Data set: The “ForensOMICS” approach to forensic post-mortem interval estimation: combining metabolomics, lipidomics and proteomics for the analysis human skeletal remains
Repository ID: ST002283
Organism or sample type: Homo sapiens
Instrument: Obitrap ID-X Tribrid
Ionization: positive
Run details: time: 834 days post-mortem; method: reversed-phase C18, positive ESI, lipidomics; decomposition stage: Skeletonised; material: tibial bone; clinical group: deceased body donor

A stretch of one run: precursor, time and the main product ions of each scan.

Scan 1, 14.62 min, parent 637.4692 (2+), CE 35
High, 50-100% at m/z 173.461.
Mid, 15-50% at m/z 954.635 / 639.660 / 539.109 / 374.938 / 299.062 / 133.086.
Low, 0-15% at m/z 605.511 / 563.978 / 405.402 / 351.693 / 272.475 / 214.101 / 177.112 / 135.598 / 131.713 / 124.090.

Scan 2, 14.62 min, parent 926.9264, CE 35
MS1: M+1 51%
High, 50-100% at m/z 891.891 / 873.877.
Mid, 15-50% at m/z 507.953 / 487.375 / 465.068 / 456.531 / 380.675 / 355.160 / 200.766 / 176.784 / 149.019 / 129.167 / 123.076 / 95.085.

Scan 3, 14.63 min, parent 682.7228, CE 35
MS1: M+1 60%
High, 50-100% at m/z 682.723.
Low, 0-15% at m/z 133.086 / 89.060.

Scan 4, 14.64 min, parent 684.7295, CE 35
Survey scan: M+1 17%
High, 50-100% at m/z 684.730.
Low, 0-15% at m/z 667.539 / 656.544 / 359.029 / 133.086 / 89.060.

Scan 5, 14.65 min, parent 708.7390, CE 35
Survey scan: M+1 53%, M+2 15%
High, 50-100% at m/z 708.738.
Low, 0-15% at m/z 663.454 / 607.391 / 551.328 / 495.267 / 495.227 / 439.204 / 383.142 / 327.078.

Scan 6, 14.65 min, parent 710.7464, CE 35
High, 50-100% at m/z 710.752.
Low, 0-15% at m/z 682.451 / 674.597 / 665.466 / 609.405 / 599.308 / 553.340 / 497.276 / 496.275 / 440.211 / 384.148 / 234.101 / 220.965 / 177.113 / 133.087 / 89.060 / 87.044.

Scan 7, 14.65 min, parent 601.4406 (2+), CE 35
High, 50-100% at m/z 173.459 / 133.086.
Mid, 15-50% at m/z 1008.931 / 897.591 / 603.551 / 417.260 / 416.258 / 415.255 / 340.595 / 178.116 / 177.113 / 147.373 / 147.362 / 147.353 / 147.342 / 134.089.
Low, 0-15% at m/z 286.170 / 246.190 / 204.299 / 203.485 / 194.118 / 180.320.

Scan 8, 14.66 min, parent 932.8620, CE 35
High, 50-100% at m/z 881.823 / 302.976 / 207.015 / 133.086.

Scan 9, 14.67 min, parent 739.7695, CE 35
High, 50-100% at m/z 739.770.
Low, 0-15% at m/z 720.622 / 700.897 / 529.536 / 489.762 / 206.261 / 198.077 / 133.086 / 124.092 / 105.006 / 104.894 / 99.123 / 97.881 / 95.086 / 89.060 / 84.094.

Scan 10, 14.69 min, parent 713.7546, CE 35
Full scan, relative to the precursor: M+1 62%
High, 50-100% at m/z 713.754.
Low, 0-15% at m/z 490.709 / 450.054 / 202.002 / 135.117 / 102.986 / 99.062 / 91.079 / 89.060.

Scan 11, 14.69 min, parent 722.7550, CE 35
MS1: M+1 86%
High, 50-100% at m/z 722.754.
Low, 0-15% at m/z 636.651 / 378.843 / 372.195 / 286.881 / 223.216 / 178.993 / 146.948 / 89.060.

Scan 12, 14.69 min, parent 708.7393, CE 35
High, 50-100% at m/z 708.739.
Mid, 15-50% at m/z 663.455 / 607.392 / 551.329 / 495.267 / 439.205.
Low, 0-15% at m/z 691.461 / 540.743 / 383.142 / 327.079 / 320.036 / 277.217 / 227.201 / 185.068 / 177.112 / 133.087 / 89.060.

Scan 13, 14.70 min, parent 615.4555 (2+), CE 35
High, 50-100% at m/z 617.410 / 173.461.
Mid, 15-50% at m/z 967.837 / 917.970 / 617.569 / 617.463 / 603.994 / 534.658 / 518.517 / 382.664 / 378.787 / 133.086.
Low, 0-15% at m/z 389.957 / 188.362 / 184.712 / 183.252 / 160.315 / 156.855 / 144.488 / 130.569 / 121.165 / 112.180.

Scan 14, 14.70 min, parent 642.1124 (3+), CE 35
High, 50-100% at m/z 173.462.
Low, 0-15% at m/z 1921.220 / 1725.757 / 1564.668 / 1144.926 / 837.822 / 740.859 / 514.490 / 451.772 / 241.216 / 223.259 / 221.138 / 185.107 / 177.112 / 153.268.

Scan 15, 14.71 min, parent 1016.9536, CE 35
High, 50-100% at m/z 787.107 / 645.646 / 630.139 / 299.095 / 184.134 / 165.888 / 150.132 / 147.094 / 137.153 / 119.050.

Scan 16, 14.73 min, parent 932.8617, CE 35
High, 50-100% at m/z 783.654 / 618.568 / 242.289 / 225.821 / 179.126 / 172.098.
Mid, 15-50% at m/z 94.967.

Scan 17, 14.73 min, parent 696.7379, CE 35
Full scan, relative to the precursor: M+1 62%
High, 50-100% at m/z 696.738.
Low, 0-15% at m/z 665.379 / 543.714 / 492.304 / 410.675 / 400.437 / 329.729 / 322.211 / 311.296 / 245.947 / 89.060.

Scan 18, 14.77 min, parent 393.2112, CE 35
High, 50-100% at m/z 393.210.
Low, 0-15% at m/z 332.094 / 258.856 / 196.867 / 195.123 / 133.086.

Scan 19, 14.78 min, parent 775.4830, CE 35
High, 50-100% at m/z 667.780 / 643.974 / 521.334 / 133.086 / 111.091.
Mid, 15-50% at m/z 234.199 / 112.095 / 111.047 / 108.028 / 89.060.

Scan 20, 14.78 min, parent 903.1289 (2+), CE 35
High, 50-100% at m/z 603.535.
Low, 0-15% at m/z 885.785 / 605.548 / 604.538 / 602.524 / 601.519 / 265.252 / 173.459.

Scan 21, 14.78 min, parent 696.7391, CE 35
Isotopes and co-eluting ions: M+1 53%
High, 50-100% at m/z 696.738.
Low, 0-15% at m/z 649.091 / 468.151 / 458.817 / 321.372 / 255.114 / 113.840 / 97.000 / 93.974 / 90.921 / 89.060.

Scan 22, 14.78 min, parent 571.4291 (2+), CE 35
High, 50-100% at m/z 573.364 / 173.465.
Mid, 15-50% at m/z 173.456.
Low, 0-15% at m/z 1130.343 / 983.892 / 573.508 / 520.449 / 474.719 / 444.850 / 238.269 / 237.479 / 221.138 / 207.068 / 194.360 / 190.072 / 153.818 / 142.111 / 135.687 / 133.086 / 115.232 / 114.637 / 107.378.

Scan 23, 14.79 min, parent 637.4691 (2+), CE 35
High, 50-100% at m/z 173.466 / 173.457.
Mid, 15-50% at m/z 639.663.
Low, 0-15% at m/z 804.936 / 559.851 / 504.103 / 504.057 / 369.675 / 312.523 / 307.400 / 300.063 / 299.062 / 279.528 / 212.177 / 178.230 / 177.112 / 172.415 / 133.086 / 128.838 / 126.093 / 125.132 / 122.350.

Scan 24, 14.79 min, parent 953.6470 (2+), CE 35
High, 50-100% at m/z 173.466 / 173.456.
Mid, 15-50% at m/z 885.782 / 627.878 / 567.739 / 527.953 / 509.264 / 400.978 / 368.260 / 353.684 / 348.098 / 312.153 / 302.805 / 298.602 / 263.236 / 210.434 / 182.768 / 177.048 / 154.700 / 152.281 / 151.165.

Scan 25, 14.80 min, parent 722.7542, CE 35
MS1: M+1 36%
High, 50-100% at m/z 722.754.
Low, 0-15% at m/z 663.452 / 495.269 / 478.738 / 297.758 / 239.850.

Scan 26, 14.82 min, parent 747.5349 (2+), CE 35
High, 50-100% at m/z 173.464.
Mid, 15-50% at m/z 221.138 / 177.112 / 173.454 / 133.086.
Low, 0-15% at m/z 1309.673 / 494.109 / 355.198 / 244.411 / 232.368 / 183.227 / 161.212 / 153.179 / 140.262 / 130.685 / 129.011.

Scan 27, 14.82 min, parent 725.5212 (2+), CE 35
High, 50-100% at m/z 173.458 / 133.086.
Mid, 15-50% at m/z 725.521 / 341.343 / 221.139 / 177.112 / 173.467.
Low, 0-15% at m/z 1126.050 / 960.593 / 869.217 / 720.577 / 689.603 / 671.299 / 596.734 / 582.346 / 476.310 / 377.671 / 299.009 / 251.665 / 238.034 / 234.283 / 231.178.

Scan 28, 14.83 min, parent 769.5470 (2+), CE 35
High, 50-100% at m/z 173.465 / 147.362 / 147.352 / 133.086.
Mid, 15-50% at m/z 1048.647 / 896.525 / 788.806 / 673.706 / 622.659 / 459.282 / 439.367 / 420.052 / 358.827 / 221.138 / 205.164 / 177.113 / 173.455 / 165.954 / 150.479 / 147.381 / 147.373 / 147.343.

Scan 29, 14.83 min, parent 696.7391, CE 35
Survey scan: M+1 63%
High, 50-100% at m/z 696.739.
Low, 0-15% at m/z 516.298 / 478.017 / 463.731 / 367.208 / 362.156 / 163.880 / 133.086 / 97.090 / 89.060.

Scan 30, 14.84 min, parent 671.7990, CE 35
High, 50-100% at m/z 133.086 / 89.060.
Mid, 15-50% at m/z 558.262 / 487.134 / 120.033 / 90.114.

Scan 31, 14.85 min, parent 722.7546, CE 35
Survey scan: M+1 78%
High, 50-100% at m/z 722.754.
Low, 0-15% at m/z 663.455 / 539.793 / 534.599 / 525.603 / 508.483 / 508.104 / 495.270 / 484.668 / 399.176 / 337.880 / 249.240 / 209.143 / 205.241 / 152.111 / 111.132 / 85.996.

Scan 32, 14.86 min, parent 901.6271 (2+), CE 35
High, 50-100% at m/z 603.535.
Mid, 15-50% at m/z 173.458.
Low, 0-15% at m/z 1298.691 / 1262.129 / 1030.424 / 1025.334 / 815.276 / 605.553 / 601.518 / 471.024 / 462.094 / 436.735 / 333.260 / 304.211 / 265.253 / 215.739 / 184.181 / 173.468 / 166.386 / 148.713.

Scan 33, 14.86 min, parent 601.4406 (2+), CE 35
High, 50-100% at m/z 173.460.
Mid, 15-50% at m/z 133.086.
Low, 0-15% at m/z 728.251 / 671.094 / 531.338 / 504.776 / 478.937 / 417.262 / 387.923 / 272.207 / 265.164 / 255.384 / 251.958 / 228.725 / 205.274 / 184.942 / 181.412 / 178.115 / 177.112 / 167.002 / 155.710 / 128.897.

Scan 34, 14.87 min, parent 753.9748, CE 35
High, 50-100% at m/z 583.178 / 133.086 / 89.060.
Mid, 15-50% at m/z 460.446 / 402.061 / 314.102 / 309.088 / 260.289 / 171.216 / 145.133 / 110.913.

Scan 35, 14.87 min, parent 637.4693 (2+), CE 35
High, 50-100% at m/z 173.460.
Low, 0-15% at m/z 1173.158 / 759.568 / 593.769 / 457.811 / 324.854 / 300.061 / 299.062 / 294.230 / 244.679 / 177.112 / 171.673 / 166.853 / 156.093 / 147.278 / 133.086 / 119.373.

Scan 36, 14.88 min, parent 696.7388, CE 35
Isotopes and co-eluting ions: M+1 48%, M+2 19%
High, 50-100% at m/z 696.738.
Low, 0-15% at m/z 311.295 / 207.898 / 133.086 / 89.060.

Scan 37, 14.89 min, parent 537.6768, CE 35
High, 50-100% at m/z 282.279.
Mid, 15-50% at m/z 299.306 / 281.295 / 89.059.
Low, 0-15% at m/z 534.435 / 534.091 / 113.983 / 90.965 / 80.904.

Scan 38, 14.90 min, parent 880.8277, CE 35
High, 50-100% at m/z 607.566 / 579.534 / 133.086.
Mid, 15-50% at m/z 880.826 / 843.621 / 593.838 / 560.671 / 492.539 / 450.281 / 395.732 / 294.227 / 266.988 / 241.103 / 229.100 / 177.112 / 124.137 / 94.919.

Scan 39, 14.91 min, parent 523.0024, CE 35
High, 50-100% at m/z 311.294 / 90.057 / 89.060.
Mid, 15-50% at m/z 446.431 / 256.910 / 166.072 / 134.068 / 91.002.

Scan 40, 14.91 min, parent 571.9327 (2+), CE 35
High, 50-100% at m/z 173.460.
Mid, 15-50% at m/z 371.229 / 177.112 / 133.086.
Low, 0-15% at m/z 941.878 / 617.008 / 555.436 / 554.351 / 373.233 / 372.231 / 299.678 / 277.935 / 223.028 / 163.371 / 138.396 / 134.090 / 133.136 / 123.921.

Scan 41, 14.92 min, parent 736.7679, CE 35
High, 50-100% at m/z 736.770.
Low, 0-15% at m/z 419.976 / 350.035 / 273.116 / 244.091 / 162.874 / 113.067 / 97.101.

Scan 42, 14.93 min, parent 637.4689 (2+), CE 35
High, 50-100% at m/z 173.466 / 173.457.
Mid, 15-50% at m/z 639.567 / 299.061 / 133.086.
Low, 0-15% at m/z 1113.450 / 782.644 / 489.171 / 447.725 / 300.062 / 282.576 / 230.751 / 192.312 / 154.335 / 149.204 / 144.658 / 136.925 / 125.132.

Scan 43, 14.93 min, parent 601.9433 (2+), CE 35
High, 50-100% at m/z 173.460.
Mid, 15-50% at m/z 133.086.
Low, 0-15% at m/z 1122.285 / 1037.464 / 982.681 / 586.220 / 468.850 / 417.260 / 416.258 / 381.793 / 281.815 / 225.823 / 178.740 / 178.116 / 177.112 / 174.344 / 171.424 / 164.572 / 135.555 / 131.092 / 129.385.

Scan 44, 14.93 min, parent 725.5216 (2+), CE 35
High, 50-100% at m/z 173.459 / 133.086.
Mid, 15-50% at m/z 718.015 / 221.138 / 177.112.
Low, 0-15% at m/z 1170.869 / 1121.294 / 932.175 / 451.436 / 448.735 / 443.319 / 385.368 / 238.113 / 208.641 / 206.804 / 179.461 / 171.146 / 164.770 / 152.070 / 149.138 / 135.560 / 134.089.

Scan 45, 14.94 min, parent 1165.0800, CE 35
High, 50-100% at m/z 1022.550 / 992.597 / 298.040 / 289.952 / 224.739 / 211.977 / 200.057 / 161.132 / 158.973.
Mid, 15-50% at m/z 108.873.

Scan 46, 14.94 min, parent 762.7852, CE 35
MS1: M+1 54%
High, 50-100% at m/z 762.785.
Low, 0-15% at m/z 685.138 / 628.165 / 590.656 / 585.430 / 496.566 / 245.307 / 210.893 / 172.134 / 162.102 / 133.887 / 133.086 / 133.058 / 89.059.

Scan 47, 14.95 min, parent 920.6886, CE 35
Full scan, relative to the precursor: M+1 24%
High, 50-100% at m/z 904.666 / 133.086.
Mid, 15-50% at m/z 848.267 / 650.553 / 529.205 / 300.039 / 149.829 / 147.968.

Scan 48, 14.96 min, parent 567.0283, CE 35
High, 50-100% at m/z 547.334 / 311.313 / 283.283 / 282.279 / 89.060.
Mid, 15-50% at m/z 363.999 / 335.882 / 235.932 / 92.118.

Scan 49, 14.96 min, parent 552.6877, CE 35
High, 50-100% at m/z 535.456 / 203.068 / 133.086 / 89.060.
Mid, 15-50% at m/z 340.011 / 282.241 / 177.113 / 174.847 / 159.935 / 144.144 / 119.106 / 79.989.

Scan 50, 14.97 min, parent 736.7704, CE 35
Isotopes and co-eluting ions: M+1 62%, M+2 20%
High, 50-100% at m/z 736.770.
Low, 0-15% at m/z 624.186 / 301.095 / 278.723.

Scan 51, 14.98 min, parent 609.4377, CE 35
High, 50-100% at m/z 558.162 / 541.988 / 469.871 / 190.047 / 153.034 / 89.060.
Mid, 15-50% at m/z 110.042 / 87.868.

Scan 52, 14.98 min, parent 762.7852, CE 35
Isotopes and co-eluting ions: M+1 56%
High, 50-100% at m/z 443.279 / 378.393 / 231.868 / 223.856 / 193.184 / 142.138 / 131.990 / 128.940 / 128.921 / 128.151 / 84.978.

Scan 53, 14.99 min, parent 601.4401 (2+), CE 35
High, 50-100% at m/z 173.461.
Mid, 15-50% at m/z 133.086.
Low, 0-15% at m/z 1020.887 / 997.882 / 638.536 / 603.368 / 554.661 / 419.404 / 417.262 / 416.258 / 347.095 / 283.895 / 283.175 / 268.560 / 244.337 / 221.139 / 209.139 / 177.112 / 155.398 / 151.702 / 134.089 / 131.070.

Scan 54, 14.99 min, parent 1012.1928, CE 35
High, 50-100% at m/z 995.421 / 773.797 / 654.831 / 598.284 / 387.422 / 171.993 / 133.086 / 121.961 / 117.972.

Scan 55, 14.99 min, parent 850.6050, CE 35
High, 50-100% at m/z 613.883 / 577.522 / 551.500 / 497.781.
Mid, 15-50% at m/z 359.171 / 341.900 / 225.063 / 153.890 / 92.877 / 89.059.

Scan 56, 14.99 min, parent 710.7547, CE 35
High, 50-100% at m/z 710.754.
Low, 0-15% at m/z 665.460 / 644.107 / 609.400 / 553.338 / 497.276 / 496.271 / 409.219 / 408.074 / 378.294 / 365.992 / 318.263 / 209.147 / 203.232 / 177.914 / 167.814 / 164.812 / 161.843 / 149.018 / 133.086 / 124.106 / 89.060.

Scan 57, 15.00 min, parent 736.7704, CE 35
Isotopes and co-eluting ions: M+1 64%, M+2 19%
High, 50-100% at m/z 598.086 / 526.672 / 422.883 / 238.805 / 237.797 / 204.018 / 198.991 / 168.162 / 138.847.

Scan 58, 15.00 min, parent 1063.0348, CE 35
High, 50-100% at m/z 842.262 / 283.263.
Mid, 15-50% at m/z 657.654 / 542.789 / 314.738 / 265.252 / 241.264 / 167.218 / 167.178 / 162.125 / 151.140 / 124.907 / 108.100.
